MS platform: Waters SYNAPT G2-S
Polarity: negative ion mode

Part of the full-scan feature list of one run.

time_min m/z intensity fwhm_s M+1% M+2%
1.39 478.273 4.1e4 14 22 -
1.39 599.285 6.9e3 14 - -
1.44 299.200 6.7e3 17 - -
1.52 489.255 3.3e3 11 - -
1.57 313.215 3.8e3 20 - -
1.62 301.215 2.5e3 15 - -
1.77 568.331 1.8e4 9 25 -
1.77 508.316 5.6e3 9 - -
1.82 223.033 6.6e2 12 - -
1.87 480.289 2.7e4 9 22 -
2.00 303.230 1.2e4 14 - -
2.00 253.220 1.1e3 14 - -
2.00 353.134 7.2e2 29 - -
2.05 313.235 9.0e2 14 - -
2.05 473.287 8.0e2 17 - -
2.10 341.198 9.1e2 44 - -
2.15 279.232 3.4e3 12 - -
2.15 379.148 2.0e3 12 37 -
2.48 465.286 8.5e3 14 31 -
2.68 355.151 6.2e3 12 38 8
2.68 255.235 4.6e3 12 19 -
2.68 384.151 6.6e2 15 - -
2.84 281.248 1.0e4 14 19 -
2.84 381.164 5.1e3 14 36 -
3.07 651.281 7.2e3 12 36 8
3.32 431.124 2.4e3 11 - -
3.55 381.235 6.2e2 78 - -
3.75 621.276 8.7e2 23 - -
3.80 383.179 7.0e3 119 37 11
3.80 283.264 6.7e3 41 16 -
3.80 1063.556 9.7e2 63 - -
3.93 817.441 2.3e3 11 - -
4.03 949.593 6.7e2 212 - -
4.13 793.440 6.3e2 18 - -
4.28 769.447 9.4e2 11 - -
4.41 118.935 8.7e2 280 - -
4.51 855.436 2.4e3 20 51 -
4.56 822.467 2.8e3 9 43 -
4.61 881.450 3.4e3 12 49 -
4.67 819.458 5.3e3 12 55 -
4.72 409.297 2.5e3 17 37 -
4.77 832.445 7.6e2 20 - -
4.77 831.439 6.6e2 32 - -
4.90 798.468 1.9e3 14 37 -
4.90 795.458 1.3e3 20 - -
4.90 822.467 1.1e3 14 - -
4.95 881.448 1.8e4 14 49 15
5.00 901.472 1.2e3 9 - -
5.05 848.479 2.1e4 12 48 13
5.05 788.466 5.4e3 9 45 -
5.05 771.461 4.0e3 12 55 -
5.10 907.460 5.2e3 9 52 -
5.15 806.437 1.8e4 15 51 14
5.15 829.419 6.4e2 23 - -
5.25 857.452 3.6e5 14 36 9
5.25 925.432 5.1e3 14 - -
5.25 837.416 4.3e3 108 51 -
5.25 793.440 8.0e2 23 - -
5.25 1017.568 6.2e2 15 - -
5.30 774.473 5.1e3 17 49 13
5.30 874.492 4.1e3 17 63 -
5.30 832.449 2.0e3 17 - -
5.30 714.457 1.8e3 14 - -
5.30 736.430 1.3e3 52 - -
5.30 814.478 1.2e3 11 42 -
5.38 883.465 2.4e5 11 45 10
5.38 760.438 3.5e4 14 40 10
5.38 824.484 1.3e4 14 52 -
5.38 951.446 5.2e3 11 - -
5.38 764.468 4.4e3 11 - -
5.38 1063.557 3.1e3 20 63 29
5.38 828.417 1.6e3 23 - -
5.38 658.358 1.2e3 87 - -
5.38 941.565 1.0e3 125 - -
5.38 962.569 9.8e2 38 - -
5.38 810.449 6.5e2 14 - -
5.43 833.455 2.3e4 11 46 11
5.48 909.479 2.1e3 12 - -
5.53 782.441 1.1e4 15 45 14
5.58 800.487 4.3e4 15 42 11
5.63 740.472 8.5e3 12 39 -
5.63 808.453 2.2e3 23 69 21
5.63 868.462 7.0e2 15 - -
5.68 824.483 7.9e4 12 43 -
5.68 764.470 2.1e4 12 38 -
5.68 786.451 5.4e3 12 46 -
5.68 892.464 1.3e3 12 - -
5.68 805.348 7.8e2 174 48 -
5.68 814.456 7.8e2 12 - -
5.68 791.481 7.3e2 26 - -
5.73 736.441 2.3e4 11 40 9
5.73 804.421 1.3e3 26 41 -
5.78 859.469 1.0e5 14 45 11
5.78 745.451 8.0e3 14 - -
5.78 760.440 3.0e3 17 - -
5.78 927.448 2.5e3 17 12 22
5.78 928.451 1.4e3 17 39 -
5.78 747.459 9.4e2 14 - -
5.86 834.466 7.6e3 14 53 -
5.86 850.495 7.2e3 23 44 13
5.86 790.480 1.3e3 23 - -
5.91 771.464 1.1e3 15 - -
5.96 885.482 4.8e4 12 45 12
5.96 712.443 1.9e4 12 - -
5.96 826.498 1.5e4 12 45 14
5.96 871.467 6.5e3 9 53 -
5.96 766.484 3.8e3 12 46 -
6.06 736.440 3.9e4 12 39 10
6.06 773.477 6.5e3 12 50 13
6.06 804.420 1.9e3 12 - -
6.06 748.445 1.0e3 12 - -
6.06 381.235 9.2e2 44 - -
6.06 421.211 7.8e2 18 - -
6.06 491.318 6.6e2 15 - -
6.11 800.486 3.1e4 12 44 11
6.11 740.472 7.2e3 12 35 -
6.11 774.452 9.7e2 15 - -
6.16 788.485 1.6e3 12 56 -
6.21 747.513 4.3e4 11 38 -
6.21 762.453 3.1e4 14 42 10
6.21 687.500 2.4e4 11 37 -
6.21 810.469 6.6e3 14 - -
6.21 815.491 1.8e3 17 - -
6.21 830.433 1.4e3 20 - -
6.21 812.478 1.1e3 15 - -
6.21 1189.648 7.8e2 15 - -
6.21 838.495 7.2e2 26 47 -
6.26 850.496 4.6e5 11 43 9
6.26 790.483 1.4e5 11 40 10
6.26 859.468 9.6e3 14 48 17
6.26 791.432 1.9e3 32 44 19
6.26 842.469 1.2e3 11 - -
6.26 740.442 1.1e3 174 - -
6.34 909.479 1.9e4 14 50 19
6.34 918.475 5.3e3 11 56 -
6.34 840.469 2.7e3 11 - -
6.34 942.565 8.8e2 29 37 -
6.34 383.342 6.2e2 116 - -
6.39 738.458 6.8e3 14 47 -
6.39 883.467 2.7e3 11 41 -
6.39 814.503 1.1e3 26 - -
6.44 885.482 8.5e3 12 52 -
6.49 876.509 7.3e4 12 48 13
6.49 816.497 1.8e4 12 45 11
6.49 786.473 2.7e3 9 - -
6.49 944.489 1.5e3 9 - -
6.49 817.452 6.9e2 101 - -
6.54 712.447 6.4e3 12 - -
6.54 750.460 9.7e2 15 51 -
6.59 776.491 1.2e5 9 36 9
6.59 834.468 4.3e4 15 54 15
6.59 814.496 9.2e2 37 - -
6.65 716.476 4.8e4 9 33 6
6.65 747.446 1.6e3 17 43 -
6.65 966.583 1.0e3 213 65 -
6.65 749.460 7.8e2 12 - -
6.70 738.457 2.5e3 14 - -
6.75 762.456 9.6e5 11 40 8
6.75 885.483 8.4e5 14 45 10
6.75 826.500 2.2e5 14 42 9
6.75 766.485 8.9e4 14 - -
6.75 830.434 1.9e4 14 46 16
6.75 898.415 8.5e3 11 57 -
6.75 847.421 8.2e3 11 47 12
6.75 327.229 7.9e3 11 - -
6.75 768.492 6.6e3 14 - -
6.75 953.463 5.4e3 14 55 -
6.75 894.479 2.4e3 14 - -
6.75 892.398 2.2e3 11 - -
6.75 816.474 1.5e3 11 - -
6.83 911.495 9.5e3 11 50 -
6.83 699.451 1.8e3 11 - -
6.83 726.463 7.2e2 29 - -
6.88 852.514 5.7e4 14 45 13
6.88 792.497 2.5e4 14 - -
6.93 788.469 4.2e5 12 46 9
6.93 856.447 1.2e4 12 57 15
6.93 924.427 3.6e3 12 61 -
6.93 812.488 2.4e3 9 48 -
6.93 872.419 1.7e3 12 - -
6.93 918.410 1.5e3 12 - -
6.93 992.404 9.0e2 12 - -
6.98 747.467 1.2e4 15 38 12
6.98 861.485 1.2e4 12 49 16
6.98 725.462 9.4e2 15 - -
7.03 802.503 1.1e6 12 39 7
7.03 742.490 3.3e5 12 42 8
7.03 870.482 8.7e3 12 50 -
7.03 279.234 6.9e3 12 - -
7.03 480.289 6.3e3 12 19 -
7.03 713.427 5.3e3 72 43 -
7.03 939.568 4.1e3 78 60 44
7.03 878.525 2.1e3 12 59 -
7.03 949.595 2.0e3 34 57 -
7.03 743.437 1.8e3 12 - -
7.03 886.452 1.8e3 12 - -
7.03 819.492 1.7e3 12 49 -
7.03 89.036 1.4e3 32 - -
7.03 938.462 8.8e2 12 58 -
7.03 487.283 8.3e2 34 - -
